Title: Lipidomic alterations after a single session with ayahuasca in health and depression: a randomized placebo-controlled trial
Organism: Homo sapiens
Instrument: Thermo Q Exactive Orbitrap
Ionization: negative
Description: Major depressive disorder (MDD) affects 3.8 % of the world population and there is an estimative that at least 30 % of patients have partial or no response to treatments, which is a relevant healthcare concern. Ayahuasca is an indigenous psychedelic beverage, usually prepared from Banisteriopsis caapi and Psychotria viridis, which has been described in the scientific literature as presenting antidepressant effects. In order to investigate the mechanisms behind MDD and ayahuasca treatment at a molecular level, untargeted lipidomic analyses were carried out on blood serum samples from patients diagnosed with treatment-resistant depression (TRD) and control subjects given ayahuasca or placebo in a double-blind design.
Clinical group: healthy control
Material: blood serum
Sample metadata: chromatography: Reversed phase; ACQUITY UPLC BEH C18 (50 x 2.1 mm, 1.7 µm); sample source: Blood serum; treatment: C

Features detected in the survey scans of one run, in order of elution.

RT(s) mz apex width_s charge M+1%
494 592.3216 9.4e4 6 - -
495 337.2359 4.4e5 46 - -
495 816.5759 4.3e5 4 1 56
495 137.0274 4.1e5 54 - -
495 418.3260 3.6e5 5 - -
495 407.2652 3.3e5 17 1 36
495 521.2773 3.1e5 52 - -
495 379.2521 3.1e5 31 - -
495 647.5103 2.7e5 4 - -
495 663.5285 2.4e5 18 - -
495 717.4615 2.3e5 4 - -
495 621.2077 2.2e5 55 - -
495 625.2865 2.0e5 7 - -
495 466.2651 2.0e5 10 - -
495 868.6063 2.0e5 11 - -
495 300.2626 1.8e5 23 - -
495 588.3064 1.7e5 12 - -
495 141.0920 1.7e5 15 - -
495 118.9182 1.7e5 35 - -
495 789.6124 1.5e5 36 - -
495 640.2650 1.1e5 12 - -
496 833.5194 4.6e5 5 - -
496 548.3141 3.0e5 9 - -
496 602.3093 2.0e5 7 - -
496 300.0807 1.9e5 12 - -
496 125.0431 1.5e5 12 - -
496 790.6162 1.4e5 8 - -
496 359.2078 1.1e5 5 - -
496 216.0043 1.0e5 5 - -
496 434.9323 1.9e5 18 - -
496 411.3483 1.9e5 36 - -
496 343.1757 1.8e5 8 - -
497 201.0769 1.7e5 28 - -
497 586.3331 1.6e5 4 - -
497 598.2194 1.5e5 14 - -
497 525.3289 1.4e5 8 - -
497 209.9342 1.2e5 7 - -
497 313.2384 8.4e4 9 - -
497 159.1025 8.4e4 12 - -
498 123.9020 1.9e5 13 - -
498 285.2072 1.6e5 18 - -
498 155.1077 1.5e5 18 - -
498 183.0046 1.2e5 6 - -
498 341.2331 9.7e4 4 - -
499 267.2328 2.1e5 38 - -
499 273.1344 2.1e5 43 - -
499 437.0253 1.8e5 12 - -
499 168.0196 1.7e5 15 - -
499 259.1186 1.3e5 9 - -
499 449.0992 1.3e5 12 - -
499 394.9810 1.1e5 6 - -
499 333.1556 1.0e5 5 - -
499 445.2431 9.8e4 6 - -
499 203.9827 1.6e5 7 - -
499 375.2026 1.6e5 8 - -
499 271.1189 1.6e5 7 - -
499 287.0448 1.4e5 14 - -
500 357.1917 1.9e5 20 - -
500 660.5532 1.9e5 24 - -
500 158.9888 1.3e5 6 - -
500 173.1181 1.2e5 6 - -
500 131.0713 1.0e5 8 - -
501 118.9694 1.8e5 51 - -
501 141.0242 1.1e5 6 - -
502 137.0274 4.1e5 12 - -
502 126.9050 2.3e5 14 - -
502 157.0505 1.3e5 33 - -
502 301.0776 1.2e5 9 - -
502 187.1338 9.7e4 7 - -
502 440.2503 9.3e4 4 - -
502 557.2993 2.1e5 16 - -
502 517.3014 1.8e5 9 - -
502 396.9833 1.6e5 7 - -
502 239.1288 1.5e5 17 - -
502 586.3341 1.4e5 16 - -
502 264.9463 1.1e5 4 - -
503 141.0114 3.3e5 42 - -
503 445.2667 2.4e5 12 - -
503 204.0261 1.2e5 4 - -
504 465.5836 2.7e5 9 - -
504 183.0329 2.0e5 37 - -
504 387.2030 1.7e5 11 - -
504 113.0608 1.4e5 35 - -
504 389.1819 1.2e5 5 - -
504 661.5494 1.0e5 4 - -
504 640.2643 9.7e4 5 - -
504 209.0042 9.2e4 9 - -
504 228.0454 2.3e5 28 - -
504 487.2093 1.9e5 36 - -
504 140.9720 1.9e5 40 - -
504 241.1808 1.6e5 10 - -
504 366.2701 1.3e5 6 - -
504 280.9742 1.3e5 20 - -
504 192.1393 9.3e4 5 - -
505 162.0196 1.5e5 38 - -
505 249.1496 1.4e5 8 - -
505 186.1135 1.2e5 9 - -
505 255.1238 1.1e5 13 - -
506 199.1339 1.6e5 10 - -
506 229.1443 1.5e5 7 - -
